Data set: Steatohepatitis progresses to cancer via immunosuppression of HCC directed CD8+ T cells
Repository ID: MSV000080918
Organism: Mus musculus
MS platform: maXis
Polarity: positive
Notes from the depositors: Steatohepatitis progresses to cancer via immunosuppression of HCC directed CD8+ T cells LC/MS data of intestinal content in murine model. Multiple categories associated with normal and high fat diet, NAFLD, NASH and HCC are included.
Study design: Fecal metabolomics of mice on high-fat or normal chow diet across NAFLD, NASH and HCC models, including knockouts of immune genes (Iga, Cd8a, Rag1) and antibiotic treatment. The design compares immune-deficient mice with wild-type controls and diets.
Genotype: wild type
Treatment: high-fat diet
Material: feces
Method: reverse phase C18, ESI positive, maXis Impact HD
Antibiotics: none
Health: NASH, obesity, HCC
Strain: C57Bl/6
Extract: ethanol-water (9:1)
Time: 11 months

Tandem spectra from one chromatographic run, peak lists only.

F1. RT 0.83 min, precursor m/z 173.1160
[
* (84.0839) 11
* (86.0976) 48
* (97.0200) 13
* (132.9585) 50
* (149.0115) 17
* (149.9618) 17
* (152.8978) 16
* (154.9687) 12
* (155.0704) 23
* (155.9746) 100
]

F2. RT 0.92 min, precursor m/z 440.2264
[
* (110.0677) 13
* (138.0518) 12
* (147.0779) 8
* (155.0904) 10
* (175.1028) 9
* (223.1182) 8
* (266.1240) 17
* (324.1589) 8
* (418.2334) 8
* (440.2264) 100
]

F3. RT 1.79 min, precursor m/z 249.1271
[
* (84.0812) 28
* (86.0977) 64
* (104.0533) 67
* (110.0702) 13
* (129.1043) 36
* (130.0927) 16
* (175.1202) 54
* (200.1386) 16
* (240.1341) 25
* (249.1239) 100
]

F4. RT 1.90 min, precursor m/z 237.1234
[
* (84.0819) 8
* (86.0977) 42
* (120.0815) 39
* (129.1019) 13
* (147.1109) 5
* (166.0860) 100
* (167.0923) 8
* (175.1187) 6
* (191.1153) 5
* (237.1227) 73
]

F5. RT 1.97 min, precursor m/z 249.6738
[
* (86.0976) 100
* (87.1005) 4
* (116.0711) 7
* (158.0938) 3
* (175.1191) 39
* (185.1033) 3
* (199.1807) 96
* (200.1850) 8
* (227.1749) 41
* (228.1777) 6
]

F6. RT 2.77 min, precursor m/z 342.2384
[
* (86.0976) 36
* (134.0936) 10
* (185.1651) 23
* (199.1788) 11
* (211.1458) 14
* (213.1609) 21
* (227.1735) 17
* (229.1548) 100
* (230.1571) 15
* (342.2374) 81
]

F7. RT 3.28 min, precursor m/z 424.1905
[
* (86.0979) 10
* (124.0759) 7
* (136.0763) 5
* (159.0882) 4
* (168.1397) 4
* (180.1024) 100
* (181.1051) 9
* (201.1257) 4
* (303.1703) 80
* (304.1754) 12
]

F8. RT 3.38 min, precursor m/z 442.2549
[
* (86.0978) 16
* (116.0709) 43
* (200.1284) 26
* (211.1441) 13
* (215.1381) 56
* (228.1226) 46
* (327.1912) 100
* (328.1950) 16
* (439.2922) 15
* (440.2926) 14
]

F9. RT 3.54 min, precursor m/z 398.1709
[
* (158.0600) 5
* (209.1080) 6
* (213.1227) 12
* (227.1176) 92
* (228.1218) 11
* (255.1122) 36
* (256.1136) 6
* (283.1089) 31
* (284.1091) 5
* (398.1700) 100
]

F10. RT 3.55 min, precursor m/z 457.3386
[
* (86.0978) 100
* (120.0802) 24
* (199.1802) 24
* (215.1413) 41
* (227.1757) 36
* (231.1677) 33
* (245.1841) 50
* (315.1422) 14
* (326.2435) 37
* (455.2049) 19
]

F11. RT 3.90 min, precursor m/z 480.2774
[
* (86.0988) 37
* (130.0497) 28
* (157.0993) 23
* (337.2514) 21
* (359.1588) 30
* (447.1445) 20
* (463.2672) 23
* (477.2138) 17
* (478.2582) 26
* (480.2762) 100
]

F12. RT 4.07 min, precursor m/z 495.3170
[
* (86.1000) 14
* (102.0553) 6
* (130.0687) 6
* (130.0889) 6
* (184.0734) 26
* (184.1357) 11
* (213.1219) 100
* (214.1252) 12
* (312.1927) 12
* (493.2356) 6
]

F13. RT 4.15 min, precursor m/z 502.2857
[
* (86.0985) 17
* (104.0549) 15
* (144.0780) 29
* (183.1484) 12
* (201.1086) 16
* (229.0981) 16
* (274.1945) 32
* (342.1858) 23
* (371.2438) 21
* (502.2805) 100
]

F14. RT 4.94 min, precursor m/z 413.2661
[
* (239.1487) 16
* (260.1998) 13
* (305.1726) 13
* (315.0746) 14
* (318.1316) 12
* (357.2372) 19
* (394.2705) 14
* (397.3180) 16
* (411.2451) 24
* (413.2676) 100
]

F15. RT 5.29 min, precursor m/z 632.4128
[
* (355.2662) 8
* (373.2727) 4
* (411.2213) 13
* (429.2305) 19
* (430.2325) 6
* (447.2384) 27
* (448.2467) 10
* (605.3917) 7
* (605.8981) 6
* (632.4152) 100
]

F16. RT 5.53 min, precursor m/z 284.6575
[
* (223.1154) 27
* (224.1306) 30
* (232.1239) 42
* (233.1325) 33
* (242.1303) 26
* (262.1502) 21
* (271.1493) 52
* (273.1495) 100
* (282.1654) 26
* (283.1566) 26
]

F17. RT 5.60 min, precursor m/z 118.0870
[
* (116.9697) 10
* (117.0741) 15
* (117.9813) 7
* (118.0857) 100
]

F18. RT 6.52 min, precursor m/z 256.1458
[
* (133.1039) 13
* (190.0941) 13
* (206.1132) 35
* (215.1176) 24
* (224.1258) 64
* (233.1314) 100
* (236.1355) 18
* (242.1310) 20
* (245.1410) 33
* (253.1073) 11
]

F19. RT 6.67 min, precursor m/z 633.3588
[
* (87.0458) 5
* (166.0858) 7
* (357.2780) 9
* (410.2149) 7
* (591.2716) 5
* (623.8887) 6
* (630.3222) 8
* (630.3912) 7
* (631.3885) 15
* (633.3557) 100
]

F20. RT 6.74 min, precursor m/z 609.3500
[
* (285.2430) 22
* (357.2786) 100
* (358.2851) 29
* (395.2274) 13
* (413.2346) 43
* (431.2464) 61
* (449.2574) 65
* (450.2625) 18
* (467.2691) 17
* (609.3508) 54
]

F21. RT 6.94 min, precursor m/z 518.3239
[
* (104.1095) 21
* (184.0738) 32
* (449.2564) 18
* (450.2604) 13
* (499.2707) 16
* (515.2933) 22
* (515.3362) 30
* (515.3734) 16
* (516.3124) 38
* (518.3191) 100
]

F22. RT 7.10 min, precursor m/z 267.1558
[
* (173.9175) 14
* (177.0975) 17
* (187.1562) 15
* (209.0468) 15
* (226.2602) 16
* (236.1144) 14
* (245.1417) 14
* (246.1407) 16
* (247.1537) 14
* (267.1560) 100
]

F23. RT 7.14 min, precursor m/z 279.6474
[
* (86.0989) 17
* (104.1077) 17
* (124.9998) 36
* (136.9326) 20
* (154.9398) 13
* (181.0246) 22
* (184.0733) 36
* (226.9463) 12
* (240.0989) 100
* (271.1435) 13
]

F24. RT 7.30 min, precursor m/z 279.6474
[
* (104.1054) 38
* (125.0015) 34
* (151.1347) 28
* (154.9407) 30
* (162.9470) 42
* (180.9602) 45
* (184.0720) 100
* (225.1084) 24
* (258.1490) 26
* (278.1075) 24
]

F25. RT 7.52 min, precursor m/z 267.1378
[
* (118.9205) 54
* (136.9316) 49
* (154.9436) 96
* (172.9512) 100
* (192.9564) 48
* (209.1105) 25
* (210.9679) 46
* (228.9811) 34
* (237.0553) 23
* (265.1362) 58
]

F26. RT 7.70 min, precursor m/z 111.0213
[
* (78.0007) 25
* (78.9996) 22
* (87.0039) 90
* (88.0057) 100
* (96.0099) 57
* (97.0097) 87
* (99.0159) 49
* (100.0149) 23
* (106.0152) 52
* (109.0168) 30
]

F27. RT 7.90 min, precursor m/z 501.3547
[
* (93.0681) 4
* (104.1076) 7
* (145.1021) 5
* (203.1731) 5
* (221.1556) 4
* (414.4027) 4
* (499.2948) 7
* (499.3295) 5
* (499.3776) 6
* (501.3528) 100
]

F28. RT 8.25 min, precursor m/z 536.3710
[
* (104.1105) 19
* (184.0720) 68
* (267.1701) 10
* (297.2456) 10
* (357.3035) 21
* (533.3301) 12
* (533.3906) 23
* (534.2931) 18
* (534.3703) 12
* (536.3692) 100
]

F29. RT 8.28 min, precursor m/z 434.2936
[
* (178.0566) 20
* (179.0376) 63
* (196.0619) 100
* (223.1654) 19
* (311.2575) 17
* (326.2692) 36
* (358.2373) 55
* (359.2469) 17
* (432.2770) 19
* (434.2907) 51
]

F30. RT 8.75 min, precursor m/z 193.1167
[
* (83.0867) 51
* (85.1003) 73
* (129.9622) 81
* (132.1647) 41
* (135.0409) 57
* (135.1074) 87
* (146.9594) 49
* (149.0117) 100
* (155.9734) 62
* (171.8895) 59
]

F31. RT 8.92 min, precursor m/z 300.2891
[
* (95.0869) 4
* (103.0965) 2
* (109.1003) 3
* (135.1260) 3
* (263.2330) 3
* (281.2454) 4
* (282.2773) 4
* (283.2349) 3
* (283.2620) 8
* (300.2888) 100
]

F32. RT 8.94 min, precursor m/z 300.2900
[
* (79.0527) 13
* (81.0681) 24
* (95.0865) 19
* (185.1415) 15
* (234.0992) 13
* (255.1517) 14
* (263.2387) 24
* (278.1496) 13
* (283.2469) 21
* (300.2869) 100
]

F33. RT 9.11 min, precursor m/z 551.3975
[
* (131.0023) 8
* (206.1252) 6
* (243.1438) 7
* (319.1944) 8
* (337.2076) 18
* (374.2578) 100
* (374.7591) 39
* (375.2650) 8
* (549.3781) 9
* (551.4028) 14
]

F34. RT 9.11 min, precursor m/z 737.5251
[
* (209.1209) 38
* (374.2575) 29
* (382.2430) 35
* (383.2436) 91
* (383.7473) 43
* (384.2440) 34
* (386.2577) 100
* (386.7629) 80
* (563.3977) 88
* (563.9002) 45
]

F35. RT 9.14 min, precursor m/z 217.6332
[
* (95.0870) 5
* (109.1041) 6
* (112.9907) 4
* (123.1207) 5
* (131.0016) 49
* (133.1018) 6
* (149.0127) 31
* (167.0232) 13
* (197.1193) 100
* (206.1252) 63
]

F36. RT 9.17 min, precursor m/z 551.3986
[
* (131.0017) 6
* (197.1203) 11
* (243.1440) 5
* (319.1942) 10
* (337.2053) 24
* (338.2071) 4
* (374.2584) 100
* (374.7603) 46
* (375.2609) 9
* (551.3976) 14
]

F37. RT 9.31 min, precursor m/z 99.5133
[
* (77.0037) 34
* (87.0039) 62
* (88.0088) 30
* (90.9483) 31
* (96.0101) 34
* (97.0108) 100
]

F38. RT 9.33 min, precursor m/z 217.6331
[
* (109.1037) 10
* (131.0024) 26
* (149.0143) 48
* (161.1330) 7
* (167.0208) 17
* (195.0229) 13
* (197.1201) 100
* (206.0891) 8
* (206.1265) 57
* (216.1160) 8
]

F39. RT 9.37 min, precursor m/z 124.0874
[
* (123.0557) 50
* (123.0873) 12
* (123.9684) 15
* (124.0035) 8
* (124.0392) 95
* (124.0616) 19
* (124.0870) 100
]

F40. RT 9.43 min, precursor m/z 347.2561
[
* (112.0290) 7
* (223.0517) 3
* (289.2103) 3
* (295.1931) 3
* (296.1941) 3
* (309.7671) 3
* (313.1982) 6
* (313.2754) 3
* (331.2169) 9
* (347.2541) 100
]

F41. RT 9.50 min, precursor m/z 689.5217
[
* (240.1296) 14
* (354.2698) 16
* (355.2748) 18
* (358.2442) 25
* (359.2443) 100
* (359.7475) 51
* (360.2438) 42
* (360.7445) 13
* (524.3831) 14
* (524.8886) 12
]

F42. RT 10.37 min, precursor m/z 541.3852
[
* (142.0281) 13
* (316.1949) 5
* (318.2232) 6
* (346.2451) 4
* (497.2895) 4
* (520.4147) 4
* (521.4139) 4
* (538.3799) 4
* (539.3699) 36
* (541.3857) 100
]

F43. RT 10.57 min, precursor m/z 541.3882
[
* (191.0630) 2
* (262.1510) 2
* (263.1589) 3
* (290.1892) 2
* (318.2154) 4
* (537.4999) 2
* (538.3550) 3
* (539.3115) 2
* (539.3731) 28
* (541.3877) 100
]

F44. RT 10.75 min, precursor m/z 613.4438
[
* (205.1079) 6
* (467.3816) 7
* (473.7463) 6
* (601.4524) 7
* (610.3326) 7
* (610.3898) 6
* (611.3516) 8
* (611.4271) 38
* (611.4820) 7
* (613.4431) 100
]

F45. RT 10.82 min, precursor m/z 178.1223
[
* (108.0577) 9
* (119.0494) 27
* (135.9238) 6
* (137.0870) 10
* (153.9302) 7
* (171.9449) 4
* (178.1212) 100
]

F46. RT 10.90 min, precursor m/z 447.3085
[
* (165.0918) 11
* (183.0415) 7
* (184.0398) 4
* (217.1195) 4
* (221.1135) 3
* (382.2822) 3
* (427.3553) 3
* (445.3326) 3
* (445.3638) 5
* (447.3105) 100
]

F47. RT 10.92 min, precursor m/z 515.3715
[
* (106.0493) 3
* (142.0267) 5
* (175.1131) 4
* (263.1659) 4
* (359.2911) 3
* (480.2716) 5
* (497.3728) 4
* (501.3898) 4
* (513.3568) 62
* (515.3693) 100
]

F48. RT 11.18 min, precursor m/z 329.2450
[
* (109.0641) 8
* (207.1242) 6
* (210.8559) 8
* (232.8743) 10
* (234.8707) 8
* (258.8829) 10
* (260.0505) 7
* (263.8962) 11
* (307.1665) 9
* (329.2437) 100
]

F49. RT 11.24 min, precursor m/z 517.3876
[
* (177.1247) 3
* (192.1042) 3
* (387.2904) 3
* (419.3175) 4
* (473.3749) 3
* (499.3777) 6
* (501.3854) 5
* (514.3624) 23
* (515.3693) 77
* (517.3846) 100
]

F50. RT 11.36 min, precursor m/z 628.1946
[
* (223.0626) 59
* (225.0436) 31
* (281.0513) 27
* (285.0105) 34
* (299.0615) 43
* (355.0677) 85
* (356.0682) 27
* (371.1011) 100
* (372.1011) 31
* (445.1201) 22
]

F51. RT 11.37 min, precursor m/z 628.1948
[
* (223.0630) 55
* (225.0414) 37
* (285.0081) 26
* (299.0616) 38
* (355.0692) 65
* (356.0692) 18
* (371.1013) 100
* (372.1013) 31
* (373.0992) 16
* (445.1205) 26
]

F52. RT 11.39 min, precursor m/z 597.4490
[
* (259.1773) 4
* (299.0629) 4
* (318.2124) 7
* (319.2178) 5
* (355.2907) 4
* (357.0712) 9
* (581.4595) 4
* (594.4175) 5
* (595.4236) 17
* (597.4470) 100
]

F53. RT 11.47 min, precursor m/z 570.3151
[
* (126.0541) 79
* (138.0528) 60
* (144.0657) 51
* (186.0786) 48
* (204.0874) 92
* (264.2668) 79
* (279.0011) 87
* (567.4014) 100
* (568.4088) 55
* (568.5637) 96
]

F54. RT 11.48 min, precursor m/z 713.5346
[
* (129.0597) 5
* (185.0415) 5
* (323.2534) 6
* (355.2604) 10
* (571.4388) 6
* (675.5396) 5
* (710.5177) 16
* (711.4220) 6
* (711.4981) 12
* (713.5325) 100
]

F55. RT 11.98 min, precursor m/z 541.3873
[
* (109.0994) 4
* (189.1214) 5
* (191.1023) 14
* (219.1040) 4
* (234.1196) 5
* (311.2975) 4
* (538.3954) 5
* (539.3612) 5
* (539.3990) 4
* (541.3858) 100
]

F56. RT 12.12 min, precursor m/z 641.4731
[
* (201.1630) 9
* (244.9262) 7
* (247.1322) 8
* (339.1837) 7
* (360.1554) 7
* (623.4709) 7
* (638.4517) 7
* (639.4646) 45
* (639.5244) 7
* (641.4760) 100
]

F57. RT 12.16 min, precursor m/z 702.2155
[
* (184.0732) 30
* (223.0625) 42
* (225.0408) 37
* (299.0612) 34
* (355.0707) 66
* (371.0989) 100
* (372.1046) 33
* (445.1199) 59
* (699.5176) 57
* (700.5035) 31
]

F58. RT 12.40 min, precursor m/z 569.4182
[
* (177.0886) 1
* (191.1041) 5
* (262.1550) 2
* (263.1580) 1
* (290.1829) 4
* (300.2932) 1
* (318.2158) 1
* (549.4506) 1
* (567.4006) 5
* (569.4178) 100
]

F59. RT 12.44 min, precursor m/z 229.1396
[
* (100.8544) 4
* (142.9931) 5
* (158.9607) 5
* (172.0863) 6
* (186.9836) 9
* (229.1430) 100
]

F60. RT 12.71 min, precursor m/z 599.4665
[
* (219.1350) 9
* (317.2068) 10
* (318.2170) 16
* (417.3725) 11
* (489.3972) 12
* (539.4531) 10
* (585.4777) 14
* (596.4432) 13
* (597.4497) 98
* (599.4639) 100
]

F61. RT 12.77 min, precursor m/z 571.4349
[
* (219.1431) 5
* (263.2342) 4
* (264.2663) 3
* (282.2783) 3
* (318.2218) 4
* (383.3230) 4
* (568.4764) 3
* (568.5775) 3
* (569.4194) 43
* (571.4357) 100
]

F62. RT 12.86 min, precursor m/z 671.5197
[
* (110.0365) 4
* (179.0321) 4
* (207.1363) 6
* (263.1619) 9
* (337.2798) 3
* (668.4913) 12
* (669.4213) 9
* (669.5064) 50
* (669.9195) 5
* (671.5219) 100
]

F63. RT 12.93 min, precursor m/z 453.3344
[
* (111.1147) 3
* (187.0364) 100
* (188.0410) 4
* (205.0467) 3
* (229.0342) 3
* (275.0885) 3
* (282.2851) 5
* (451.2744) 5
* (451.3399) 4
* (453.3346) 90
]

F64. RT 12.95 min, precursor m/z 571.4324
[
* (180.1125) 3
* (262.1536) 6
* (282.2740) 3
* (300.2885) 2
* (536.5071) 2
* (554.5197) 4
* (569.4205) 6
* (569.5073) 2
* (569.5679) 2
* (571.4321) 100
]

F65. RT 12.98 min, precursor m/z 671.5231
[
* (184.0778) 3
* (208.1442) 3
* (263.1582) 3
* (293.1680) 2
* (364.2588) 3
* (550.3256) 2
* (667.5144) 2
* (668.4815) 7
* (669.5050) 22
* (671.5231) 100
]

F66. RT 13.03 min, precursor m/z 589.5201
[
* (175.1492) 5
* (179.1808) 7
* (307.2610) 5
* (321.2745) 5
* (569.4931) 5
* (571.5092) 14
* (586.4846) 23
* (587.4326) 7
* (587.5032) 51
* (589.5166) 100
]

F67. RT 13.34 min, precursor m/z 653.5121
[
* (279.2387) 5
* (326.2664) 6
* (344.2315) 6
* (346.2484) 10
* (358.2399) 12
* (615.5290) 5
* (650.4808) 6
* (650.5773) 9
* (651.4948) 31
* (653.5135) 100
]

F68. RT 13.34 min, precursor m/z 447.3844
[
* (97.1014) 8
* (135.0820) 15
* (163.0752) 25
* (165.0916) 50
* (166.0901) 11
* (177.1346) 8
* (181.0890) 8
* (429.3707) 42
* (430.3649) 20
* (447.3794) 100
]

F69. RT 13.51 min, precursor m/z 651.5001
[
* (247.1689) 5
* (307.2613) 6
* (344.2308) 9
* (345.2353) 8
* (346.2506) 7
* (347.2486) 4
* (592.5295) 5
* (648.5436) 6
* (649.4837) 9
* (651.4971) 100
]

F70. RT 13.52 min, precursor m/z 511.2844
[
* (142.9390) 100
* (144.9381) 5
* (160.9493) 9
* (173.1265) 4
* (254.2500) 7
* (256.2594) 4
* (282.2780) 5
* (319.2665) 4
* (370.3669) 4
* (511.2905) 20
]

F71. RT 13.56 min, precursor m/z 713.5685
[
* (173.1395) 4
* (184.0798) 4
* (345.2359) 5
* (669.4461) 4
* (706.4804) 5
* (709.5543) 5
* (710.4816) 8
* (710.5519) 5
* (711.5558) 4
* (713.5698) 100
]

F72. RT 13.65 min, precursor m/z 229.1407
[
* (145.9580) 7
* (163.9582) 11
* (181.9875) 13
* (186.9754) 11
* (229.1390) 100
]

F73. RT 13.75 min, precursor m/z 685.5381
[
* (101.0709) 1
* (102.1301) 2
* (263.1628) 7
* (445.3646) 3
* (591.5001) 1
* (654.9773) 1
* (682.5981) 1
* (683.5228) 8
* (683.6269) 2
* (685.5385) 100
]

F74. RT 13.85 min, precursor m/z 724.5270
[
* (203.1805) 37
* (361.2699) 38
* (364.2556) 18
* (543.4924) 24
* (583.5225) 24
* (585.5135) 19
* (666.4825) 34
* (668.4481) 19
* (721.5296) 18
* (724.5240) 100
]

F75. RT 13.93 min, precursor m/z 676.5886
[
* (173.1355) 10
* (370.2418) 9
* (523.4545) 12
* (537.4871) 12
* (631.5272) 12
* (672.5167) 11
* (673.5390) 90
* (674.5377) 32
* (674.5884) 10
* (676.5856) 100
]

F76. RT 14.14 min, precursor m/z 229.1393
[
* (128.9616) 7
* (141.9855) 7
* (145.9551) 5
* (149.0667) 6
* (163.9628) 4
* (170.9654) 6
* (229.1405) 100
]

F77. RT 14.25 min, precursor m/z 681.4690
[
* (135.0809) 7
* (537.4946) 9
* (613.4820) 88
* (614.4832) 41
* (615.5370) 9
* (617.5521) 9
* (678.5141) 6
* (678.6002) 22
* (679.5331) 100
* (681.4654) 10
]

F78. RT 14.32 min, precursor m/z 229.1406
[
* (93.0684) 5
* (129.9723) 15
* (145.1095) 5
* (149.0734) 6
* (153.0836) 6
* (163.9655) 6
* (214.1402) 3
* (215.0749) 9
* (229.1401) 100
]

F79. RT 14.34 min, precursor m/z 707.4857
[
* (184.0738) 23
* (185.0735) 5
* (337.2724) 5
* (639.4979) 100
* (640.4958) 31
* (641.4904) 5
* (704.4545) 5
* (704.5792) 15
* (705.4708) 5
* (705.5415) 35
]

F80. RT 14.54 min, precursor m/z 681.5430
[
* (309.2791) 5
* (389.2416) 6
* (447.3084) 6
* (613.5082) 9
* (615.5369) 9
* (678.4235) 6
* (678.5959) 18
* (679.5251) 20
* (679.5984) 17
* (681.5413) 100
]

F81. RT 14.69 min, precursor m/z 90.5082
[
* (79.0010) 34
* (83.9976) 6
* (84.9960) 6
* (87.0043) 10
* (88.0057) 100
]

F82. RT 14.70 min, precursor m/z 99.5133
[
* (79.0003) 17
* (79.9972) 4
* (83.9980) 4
* (87.0035) 17
* (88.0059) 68
* (89.0017) 13
* (92.9487) 3
* (96.0098) 12
* (97.0109) 100
* (98.0053) 18
]

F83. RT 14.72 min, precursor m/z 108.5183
[
* (77.9995) 34
* (86.0097) 10
* (87.0064) 100
* (87.0436) 8
* (88.0027) 6
* (96.0110) 41
* (97.0087) 4
* (97.9508) 10
* (98.0138) 30
* (106.0149) 6
]

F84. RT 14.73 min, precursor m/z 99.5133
[
* (77.9995) 16
* (79.0007) 8
* (83.9994) 8
* (87.0048) 99
* (88.0061) 72
* (89.0054) 5
* (92.9494) 5
* (96.0094) 43
* (97.0107) 100
* (98.0058) 12
]

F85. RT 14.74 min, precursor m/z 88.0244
[
* (77.0010) 18
* (78.0016) 14
* (82.0037) 10
* (82.9976) 17
* (86.0097) 100
]

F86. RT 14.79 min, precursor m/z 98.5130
[
* (78.0000) 25
* (79.0002) 2
* (86.0104) 6
* (87.0052) 100
* (88.0042) 5
* (90.9496) 6
* (93.0042) 2
* (95.0106) 6
* (96.0104) 70
* (97.0121) 9
]

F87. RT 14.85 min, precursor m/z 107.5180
[
* (77.0026) 16
* (84.0155) 9
* (86.0072) 100
* (87.0067) 20
* (93.0215) 39
* (95.0122) 22
* (97.9561) 11
* (98.0135) 13
* (104.0166) 13
]

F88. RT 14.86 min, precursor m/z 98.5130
[
* (78.0011) 12
* (85.9199) 2
* (86.0066) 6
* (87.0055) 100
* (87.1025) 1
* (89.9671) 1
* (90.9470) 2
* (95.0121) 2
* (96.0099) 51
* (97.0097) 6
]

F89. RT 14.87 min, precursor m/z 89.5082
[
* (77.0037) 2
* (78.0006) 14
* (82.9980) 2
* (86.0079) 13
* (87.0055) 100
]

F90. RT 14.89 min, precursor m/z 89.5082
[
* (77.0021) 2
* (78.0008) 14
* (82.9981) 2
* (86.0088) 10
* (87.0053) 100
* (88.0074) 2
]

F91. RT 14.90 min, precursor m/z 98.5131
[
* (78.0004) 12
* (82.9975) 5
* (86.0084) 4
* (87.0054) 100
* (88.0049) 5
* (90.0079) 3
* (90.9478) 6
* (95.0135) 5
* (96.0098) 67
* (97.0126) 4
]

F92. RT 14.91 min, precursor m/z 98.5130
[
* (78.0014) 13
* (82.9983) 5
* (84.9226) 2
* (86.0081) 6
* (87.0054) 100
* (88.0025) 3
* (90.9494) 5
* (95.0131) 5
* (96.0099) 41
* (97.0114) 6
]
